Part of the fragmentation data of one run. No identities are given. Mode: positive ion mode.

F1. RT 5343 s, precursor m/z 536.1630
476.869/145;
417.856/134;
415.035/475;
359.028/152;
358.843/40;
344.975/227;
341.017/96;
326.964/62;
320.917/32;
299.061/1000;
281.050/768;
239.094/56;
225.042/43;
223.063/93;
221.083/120;
167.055/135;
149.044/584;
147.065/42

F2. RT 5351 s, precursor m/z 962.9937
945.929/1000;
944.959/620;
927.927/325;
926.978/241;
905.126/760;
902.963/183;
889.262/125;
852.955/124;
832.733/138;
801.697/125;
798.779/188;
774.889/226;
769.167/153;
744.780/123;
688.692/126;
668.708/128;
652.979/128;
601.654/122

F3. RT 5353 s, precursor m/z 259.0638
242.208/597;
241.100/698;
225.108/74;
224.069/154;
223.115/121;
217.059/1000;
214.088/121;
200.139/91;
199.107/576;
198.133/135;
189.102/111;
185.119/112;
177.188/67;
173.937/63;
171.072/68;
156.985/261;
112.021/74;
110.960/62

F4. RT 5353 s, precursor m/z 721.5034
706.865/45;
703.015/48;
612.664/52;
536.179/54;
342.838/44;
310.146/44;
195.100/51;
185.075/158;
184.072/1000;
180.965/38;
178.842/40;
173.891/45;
123.041/86

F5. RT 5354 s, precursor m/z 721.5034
703.683/1000;
685.779/225;
677.595/227;
676.788/220;
663.577/398;
661.729/936;
647.576/227;
633.491/294;
623.590/249;
605.540/261;
597.659/248;
589.420/192;
575.401/219;
559.510/220;
517.370/193;
489.518/265;
485.368/305;
184.063/380

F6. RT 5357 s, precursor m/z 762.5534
607.388/78;
551.325/135;
495.263/84;
185.076/40;
184.072/1000;
100.112/904

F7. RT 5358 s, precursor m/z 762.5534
745.796/31;
744.711/75;
743.766/46;
702.568/36;
664.512/30;
663.457/1000;
607.438/108;
577.688/44;
183.965/200

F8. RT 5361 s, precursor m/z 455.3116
455.307/1000;
438.377/99;
437.369/198;
397.288/50;
395.177/119;
383.321/26;
381.274/41;
367.249/34;
329.133/82;
325.127/54;
323.083/35;
315.151/71;
311.196/25;
295.078/33;
267.139/37;
265.048/37;
223.092/24;
209.034/36

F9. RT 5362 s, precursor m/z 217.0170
200.125/60;
199.103/1000;
189.187/81;
185.233/52;
183.092/61;
182.182/33;
175.968/448;
175.073/204;
173.013/778;
159.134/89;
158.068/195;
157.014/851;
155.047/499;
147.195/135;
135.044/43;
129.082/72;
115.077/49;
110.992/92

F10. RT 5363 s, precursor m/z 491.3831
482.795/60;
474.358/193;
473.393/1000;
455.299/116;
449.811/111;
447.369/58;
446.389/102;
445.452/70;
433.301/151;
431.229/302;
429.457/90;
417.385/90;
403.295/172;
392.298/56;
391.398/69;
389.423/69;
361.200/72;
345.266/57

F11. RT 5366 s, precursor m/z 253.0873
235.147/596;
225.261/34;
217.179/110;
211.026/1000;
207.174/71;
197.116/57;
195.049/198;
193.026/245;
189.193/36;
179.137/72;
169.041/100;
165.123/36;
153.179/38;
123.023/51

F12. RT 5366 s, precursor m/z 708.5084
663.449/164;
622.804/189;
607.388/645;
558.947/83;
551.326/1000;
550.908/47;
542.883/122;
540.885/130;
532.896/94;
516.902/116;
514.886/339;
495.263/603;
450.977/33;
448.804/179;
430.792/31;
184.073/96;
100.112/33

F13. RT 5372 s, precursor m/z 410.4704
410.468/1000;
393.267/73;
392.300/145;
375.243/10;
374.295/12;
369.169/9;
365.342/17;
352.233/12;
351.205/18;
350.225/33;
348.280/8;
347.262/8;
329.236/9;
325.156/9;
311.243/8;
280.204/8;
216.956/81;
181.128/8

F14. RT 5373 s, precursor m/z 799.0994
782.750/100;
781.769/816;
780.693/454;
756.704/85;
755.699/234;
741.493/155;
740.666/297;
739.661/1000;
738.877/94;
714.246/178;
711.739/220;
698.666/88;
669.406/166;
667.590/109;
571.519/150;
538.519/102;
429.176/90;
184.026/82

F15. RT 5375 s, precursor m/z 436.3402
419.372/71;
418.339/159;
417.355/35;
391.253/1000;
377.189/30;
376.317/46;
323.013/31;
100.068/242

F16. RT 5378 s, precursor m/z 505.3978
496.805/310;
488.404/232;
487.513/1000;
469.545/198;
460.445/163;
447.032/577;
445.507/364;
443.397/82;
431.313/143;
417.455/211;
391.324/105;
389.474/100;
345.230/83;
343.361/91;
311.117/204;
285.018/110;
283.086/170;
195.100/99

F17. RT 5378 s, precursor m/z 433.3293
238.999/70;
210.949/172;
208.952/142;
149.023/466;
98.984/1000

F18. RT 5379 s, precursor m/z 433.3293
416.236/88;
415.410/218;
414.450/57;
375.353/62;
322.883/379;
320.865/419;
318.948/79;
307.163/215;
293.122/294;
289.049/1000;
275.046/971;
239.058/60;
210.900/71;
148.941/182;
141.058/687;
127.044/524;
99.096/157;
85.116/302

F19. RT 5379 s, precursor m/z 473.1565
417.215/128;
361.158/62;
341.156/52;
325.161/55;
296.941/133;
281.133/39;
267.118/78;
255.119/72;
237.081/361;
209.078/63;
195.035/1000;
193.084/36;
181.082/44;
123.041/53;
116.967/187;
104.078/30;
103.075/148;
100.112/30

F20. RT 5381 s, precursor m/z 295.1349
278.267/65;
277.176/765;
276.258/41;
267.263/44;
259.173/93;
253.189/79;
249.233/50;
238.004/50;
237.055/1000;
235.050/143;
221.034/47;
207.056/45;
195.142/40;
179.155/54;
177.148/46;
149.157/46;
137.046/53;
123.056/57

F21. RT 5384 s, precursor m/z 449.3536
449.357/1000;
431.445/36;
431.340/49;
431.267/43;
417.243/36;
389.219/56;
361.267/47;
335.183/41;
305.000/35;
195.030/40;
150.026/61;
149.023/42;
137.132/42;
123.116/60;
123.040/38;
109.101/94;
95.085/43

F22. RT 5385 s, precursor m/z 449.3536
433.137/370;
432.318/122;
431.373/862;
391.300/119;
389.291/424;
361.333/140;
309.243/395;
308.190/326;
307.197/99;
291.109/948;
290.169/1000;
289.124/409;
143.148/103;
142.088/571;
141.055/899;
100.123/102;
99.136/234;
85.059/298

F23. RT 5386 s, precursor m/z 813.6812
796.755/99;
795.808/426;
794.937/61;
756.810/67;
755.745/100;
754.855/126;
753.657/113;
752.824/31;
728.670/71;
726.664/55;
725.796/36;
683.592/31;
673.698/75;
628.626/372;
606.618/38;
184.010/1000

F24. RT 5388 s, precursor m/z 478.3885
461.372/107;
460.391/235;
433.347/1000;
418.290/74

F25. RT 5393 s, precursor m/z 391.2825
373.302/103;
331.277/34;
279.118/1000;
261.104/192;
166.990/178;
148.950/996;
113.063/320;
71.088/147

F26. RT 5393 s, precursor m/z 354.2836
337.198/312;
336.389/71;
266.933/35;
175.032/685;
103.057/1000

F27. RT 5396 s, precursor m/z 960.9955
944.745/125;
943.844/1000;
943.018/457;
925.965/566;
924.886/57;
922.889/60;
903.302/94;
902.600/154;
900.860/179;
886.992/76;
879.673/75;
860.986/51;
856.993/57;
828.769/100;
773.896/52;
756.706/74;
730.842/71;
655.682/63

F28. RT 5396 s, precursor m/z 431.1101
361.025/222;
360.028/39;
359.026/37;
343.015/136;
320.918/74;
318.921/35;
316.925/67;
227.041/32;
210.949/193;
208.952/381;
149.044/53;
98.984/1000

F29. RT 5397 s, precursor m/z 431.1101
414.351/56;
413.292/219;
412.287/77;
385.273/40;
373.348/67;
371.228/97;
357.296/40;
343.029/604;
342.026/128;
341.083/85;
321.944/59;
320.904/1000;
318.921/480;
283.200/39;
237.066/724;
210.971/67;
208.978/142;
195.099/38

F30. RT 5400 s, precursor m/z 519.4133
502.347/250;
501.435/1000;
483.378/102;
474.500/111;
461.337/363;
459.301/426;
457.407/145;
445.230/263;
431.410/124;
419.412/127;
387.168/165;
371.244/154;
327.204/120;
313.120/162;
295.256/119;
255.139/152;
253.175/97;
195.147/119

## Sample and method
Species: Mus musculus
Instrument: LTQ Orbitrap Velos Pro
Preparation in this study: Lung homogenized in ammonium bicarbonate; MPLEx chloroform/methanol extraction, lipid (organic) phase analysed by LC-MS/MS on LTQ Orbitrap Velos Pro, positive mode.
Treatment: mock inoculation (PBS)
Time: 7 days
Method: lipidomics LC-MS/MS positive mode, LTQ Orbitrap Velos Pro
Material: lung
Data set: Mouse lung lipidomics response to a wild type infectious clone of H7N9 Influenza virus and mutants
